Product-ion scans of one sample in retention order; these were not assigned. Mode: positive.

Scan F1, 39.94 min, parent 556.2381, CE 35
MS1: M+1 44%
308.2918 11, 311.3104 14, 341.2962 46, 356.1359 11, 358.3313 10,
359.0205 57, 375.3240 24, 376.1685 10, 378.4508 9, 380.2374 11,
386.8958 10, 393.0351 23, 394.0637 36, 425.1581 10, 431.2635 26,
432.1099 34, 435.4673 17, 474.2858 11, 496.1329 9, 503.1703 29,
504.7855 9, 508.7056 10, 510.4874 9, 512.4088 21, 520.5085 14,
537.5057 47, 538.3488 100, 546.9258 10

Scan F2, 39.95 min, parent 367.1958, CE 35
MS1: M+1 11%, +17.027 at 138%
201.0955 8, 204.0271 4, 205.1512 29, 207.0030 6, 231.2634 6,
238.2945 6, 278.2805 4, 281.0265 4, 286.0934 4, 291.0669 5,
303.1753 6, 306.9998 13, 312.0325 7, 319.3640 7, 320.8907 16,
323.0741 4, 326.0694 8, 331.3751 6, 337.1356 7, 339.1262 7,
340.7177 4, 347.0342 4, 348.2798 58, 349.2278 100, 350.2918 4,
351.2503 6, 357.6956 7, 358.4401 8

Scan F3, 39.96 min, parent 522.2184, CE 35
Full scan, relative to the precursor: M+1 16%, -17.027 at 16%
181.0545 28, 325.1493 7, 333.0356 5, 342.2088 5, 343.1714 9,
345.2135 100, 346.2924 19, 359.0909 3, 360.2819 8, 462.0051 4,
503.2816 13, 504.3079 17, 513.0947 4

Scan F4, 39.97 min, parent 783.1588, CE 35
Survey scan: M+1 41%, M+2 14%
287.1635 29, 329.1737 5, 517.1583 7, 535.1523 100, 577.1515 4,
764.5817 3, 765.3668 4

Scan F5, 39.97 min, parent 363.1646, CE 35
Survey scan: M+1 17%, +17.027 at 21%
182.8876 20, 201.0849 9, 317.2603 6, 327.2457 4, 335.2406 4,
345.0894 100, 354.2773 3

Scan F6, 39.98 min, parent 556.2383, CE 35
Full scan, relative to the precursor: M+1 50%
247.2934 12, 308.2668 9, 323.1154 9, 341.3148 49, 358.8926 53,
376.3209 10, 379.2650 17, 393.2190 18, 394.4351 31, 411.2452 8,
431.2071 24, 432.2693 62, 466.5646 18, 494.5500 8, 495.4401 17,
496.4969 8, 502.8926 53, 507.5202 9, 510.1426 11, 510.9783 9,
512.3864 27, 520.1548 17, 524.7055 10, 535.7864 10, 537.6409 30,
538.3621 100, 539.5503 10, 542.5695 13

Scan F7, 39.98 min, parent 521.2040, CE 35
163.0822 9, 248.9735 5, 251.1010 5, 345.1832 100, 359.0561 5,
502.2200 9, 503.2612 13

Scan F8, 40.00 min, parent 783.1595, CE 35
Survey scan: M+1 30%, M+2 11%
287.0627 29, 329.1628 6, 449.1831 4, 517.1996 7, 535.1450 100,
559.2358 4, 577.2100 5, 765.2998 5

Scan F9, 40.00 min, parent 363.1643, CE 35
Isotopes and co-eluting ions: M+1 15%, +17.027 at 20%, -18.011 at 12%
183.0076 18, 200.9264 10, 317.1250 3, 327.2236 3, 345.1355 100

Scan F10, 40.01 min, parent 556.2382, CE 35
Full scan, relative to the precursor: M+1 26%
311.1039 16, 322.9648 19, 324.2451 11, 341.1335 69, 358.3173 13,
359.0919 64, 376.2263 18, 379.3630 14, 392.2092 12, 393.2214 44,
394.0406 29, 409.1101 11, 431.1849 15, 432.4581 59, 473.1886 15,
494.1199 13, 502.7429 32, 503.3506 36, 511.2756 17, 512.4252 22,
520.1602 23, 522.9063 19, 537.3065 22, 538.2722 100, 539.4671 14,
540.0707 22, 546.6716 33, 547.7801 17

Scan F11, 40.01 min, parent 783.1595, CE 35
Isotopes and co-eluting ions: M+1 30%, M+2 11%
287.0965 35, 288.2110 16, 329.1626 5, 330.1888 7, 517.1506 7,
518.1934 10, 535.1562 73, 536.1759 100, 559.2269 5, 577.2173 4,
578.0745 4, 765.3054 6, 766.3594 11

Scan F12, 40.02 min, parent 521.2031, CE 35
163.0511 12, 251.0545 7, 273.1138 4, 323.0779 3, 344.1533 6,
345.2272 100, 359.3027 6, 387.1614 4, 389.4122 3, 477.2928 4,
485.0816 4, 502.2243 9, 503.2023 19

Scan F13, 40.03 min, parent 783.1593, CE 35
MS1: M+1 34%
287.1871 29, 329.2231 6, 517.1659 8, 535.1442 100, 577.1378 5,
765.0632 6

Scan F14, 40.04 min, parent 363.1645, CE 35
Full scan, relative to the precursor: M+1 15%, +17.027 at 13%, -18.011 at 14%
183.0097 9, 200.9087 7, 327.1850 4, 345.1187 100

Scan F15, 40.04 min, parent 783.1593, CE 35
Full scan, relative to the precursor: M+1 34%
287.0774 34, 288.0687 10, 329.1704 8, 330.1946 4, 517.1653 10,
518.1291 5, 535.1646 100, 536.1505 63, 559.2302 5, 577.1515 5,
578.1754 4, 765.1720 5, 766.1465 6

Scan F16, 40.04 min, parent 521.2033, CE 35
162.9459 18, 251.1252 6, 273.0851 4, 296.9685 4, 323.0764 5,
341.1461 4, 343.2588 6, 344.2455 14, 345.2300 100, 359.2965 6,
369.2599 3, 387.0659 15, 389.3129 6, 439.9048 4, 475.1893 4,
484.9528 5, 502.3611 13, 503.2219 20

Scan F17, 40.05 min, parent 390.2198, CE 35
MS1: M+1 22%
183.1591 6, 187.1526 6, 191.1056 8, 209.2614 11, 210.1146 28,
215.0064 9, 226.9344 9, 228.0554 17, 229.0044 7, 230.8755 14,
246.9479 8, 250.1391 10, 284.1454 21, 286.2668 10, 318.2619 6,
318.9575 33, 324.1920 6, 327.1376 12, 328.2932 19, 330.3174 10,
336.2146 12, 337.1393 46, 344.2784 12, 346.3306 9, 354.1703 29,
354.8000 21, 372.0302 100, 373.2835 14

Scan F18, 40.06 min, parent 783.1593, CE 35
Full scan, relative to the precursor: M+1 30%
287.0966 32, 288.1828 6, 329.1529 7, 517.2133 10, 518.2537 3,
535.1603 100, 536.1710 29, 559.1769 4, 577.1448 5, 765.1012 8,
766.1371 5

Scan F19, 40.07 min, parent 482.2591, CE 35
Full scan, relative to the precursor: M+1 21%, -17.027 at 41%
153.0711 13, 170.9420 100, 256.9238 9, 267.0309 19, 298.8304 7,
302.1215 11, 304.3792 13, 315.1645 7, 320.1190 13, 331.1372 6,
334.9847 6, 393.4463 7, 399.0116 7, 401.2650 15, 408.9939 9,
416.3877 8, 421.4145 9, 428.2362 7, 429.7095 24, 436.2150 13,
437.2848 9, 439.3514 9, 446.1209 14, 447.2817 10, 463.3076 14,
464.3042 93, 465.2232 22, 473.0662 8

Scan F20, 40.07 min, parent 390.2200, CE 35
183.0591 13, 192.1640 8, 209.1429 19, 210.0857 29, 214.7555 6,
227.0419 6, 227.8189 5, 229.0247 12, 247.0937 12, 250.1721 8,
260.8256 5, 269.2407 6, 283.9864 38, 287.1821 8, 288.0786 5,
301.0295 11, 319.0881 8, 328.3110 19, 330.3978 6, 337.0906 37,
344.4153 17, 346.3647 17, 354.1852 14, 355.0287 8, 362.3422 12,
372.0936 100, 373.3077 16, 380.9955 16

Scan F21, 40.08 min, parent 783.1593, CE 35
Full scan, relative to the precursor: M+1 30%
287.1100 29, 288.1390 23, 289.0374 14, 329.1671 7, 330.1907 4,
517.2183 7, 518.4219 6, 519.3112 6, 535.1094 47, 536.1909 76,
537.2651 100, 577.1003 5, 578.1406 4, 579.1888 5, 749.1522 3,
766.3187 5, 767.2797 10

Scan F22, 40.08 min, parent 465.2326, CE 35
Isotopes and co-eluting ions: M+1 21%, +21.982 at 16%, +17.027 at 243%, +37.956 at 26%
199.1222 4, 241.1628 5, 257.2548 4, 267.2599 8, 275.1364 4,
285.2948 10, 288.2742 5, 296.9512 5, 302.2661 5, 303.2841 22,
309.3271 4, 318.1525 4, 332.1128 5, 332.9504 4, 345.0626 4,
362.9467 8, 374.6640 4, 383.3017 6, 387.0750 4, 396.1426 4,
404.8168 5, 419.2342 11, 420.3910 6, 428.8063 9, 429.4848 17,
446.6698 44, 447.3989 100, 455.9835 9

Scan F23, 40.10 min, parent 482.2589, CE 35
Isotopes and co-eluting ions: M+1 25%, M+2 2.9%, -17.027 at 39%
153.0720 19, 171.0868 55, 189.2043 6, 257.1222 6, 267.1342 8,
284.9836 6, 287.1543 9, 302.2374 10, 315.1914 12, 317.2135 6,
320.2198 16, 331.2675 13, 348.0894 11, 350.6839 8, 360.7812 7,
361.3890 6, 373.1440 6, 377.8087 7, 399.9438 10, 420.3316 15,
429.7991 8, 436.3216 12, 438.4073 11, 446.1383 29, 464.3566 100,
465.2442 26, 467.0472 8, 474.4161 8

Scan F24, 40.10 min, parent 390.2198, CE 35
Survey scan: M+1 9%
142.1316 5, 149.0726 8, 162.9817 6, 183.1445 17, 192.0450 11,
209.1275 10, 210.2080 20, 228.1271 5, 250.0274 10, 284.1161 7,
300.2181 10, 302.2328 8, 319.1526 17, 326.2980 6, 328.3341 10,
330.4077 6, 336.8879 26, 340.1328 5, 343.2556 5, 344.2884 15,
345.0885 15, 346.2393 19, 353.9678 8, 358.1523 14, 362.1583 10,
372.1012 100, 373.2358 14, 381.2339 29

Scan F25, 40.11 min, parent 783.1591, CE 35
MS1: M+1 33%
287.1092 31, 288.1884 21, 289.1642 7, 329.0730 6, 330.0725 6,
517.2094 5, 518.1941 10, 519.2242 3, 535.1401 41, 536.1731 100,
537.2409 47, 560.0626 6, 561.1163 4, 578.2072 4, 766.2092 7,
767.2505 11

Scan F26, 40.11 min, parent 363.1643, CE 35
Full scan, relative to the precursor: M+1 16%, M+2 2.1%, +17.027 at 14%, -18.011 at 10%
154.9818 3, 164.9894 4, 182.9051 32, 183.9247 6, 201.0031 13,
327.0884 4, 345.1225 100, 346.1447 31

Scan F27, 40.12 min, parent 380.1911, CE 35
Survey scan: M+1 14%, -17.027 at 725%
162.1379 5, 166.9288 7, 176.0391 7, 181.0946 6, 230.0324 19,
233.0683 7, 248.1163 6, 267.9742 4, 277.9246 4, 281.9443 12,
286.7442 4, 293.1516 8, 293.9564 4, 325.9835 5, 332.9382 7,
333.9963 12, 336.3346 8, 337.1651 10, 339.1320 4, 344.3430 20,
345.2329 9, 350.0241 3, 352.1402 33, 353.2721 25, 356.6805 8,
362.2514 100, 363.2008 78, 365.8221 21

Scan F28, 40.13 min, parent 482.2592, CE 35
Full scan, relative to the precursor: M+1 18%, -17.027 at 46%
153.1249 14, 171.0248 72, 266.9760 5, 302.3690 12, 320.0934 15,
330.9608 6, 332.9744 23, 342.9958 10, 350.0761 6, 359.4091 6,
364.3196 8, 370.0189 6, 409.3917 6, 416.4054 6, 417.2201 5,
420.7357 12, 424.7328 7, 428.9607 9, 429.8998 20, 437.5321 9,
446.1397 24, 446.9041 23, 448.4160 7, 458.0710 7, 463.7263 15,
464.3462 100, 465.3184 10, 473.3569 11

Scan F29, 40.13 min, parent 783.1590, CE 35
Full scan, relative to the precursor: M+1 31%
287.0834 27, 288.1490 21, 289.2045 6, 329.2996 7, 330.2450 5,
517.1793 4, 518.1795 14, 519.2584 5, 535.1362 47, 536.1960 100,
537.2475 39, 560.1710 4, 577.2097 4, 578.2319 6, 748.1878 3,
766.1952 9, 767.1579 6

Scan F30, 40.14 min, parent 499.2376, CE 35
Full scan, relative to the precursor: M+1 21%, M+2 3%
143.0231 13, 160.9789 33, 184.9451 10, 306.1759 32, 307.0507 33,
319.2442 11, 320.1537 18, 320.9115 44, 322.7755 15, 334.2101 9,
335.1510 24, 336.2630 12, 337.2206 24, 338.7690 49, 349.2076 24,
357.6509 9, 395.2168 9, 408.7677 12, 412.3879 90, 427.4928 9,
434.3261 12, 453.0292 19, 454.2365 14, 455.3849 17, 463.2619 18,
480.2398 24, 481.2425 100, 489.8352 30

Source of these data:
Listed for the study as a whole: Petroselinum crispum, blank sample
Mass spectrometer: LTQ-FT (Thermo Fisher Scientific)
Run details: organism: Petroselinum crispum; cultivar: Paramount; treatment: cultivation shelf grown; tissue: shoot
Project: LC-MS analysis of parsley
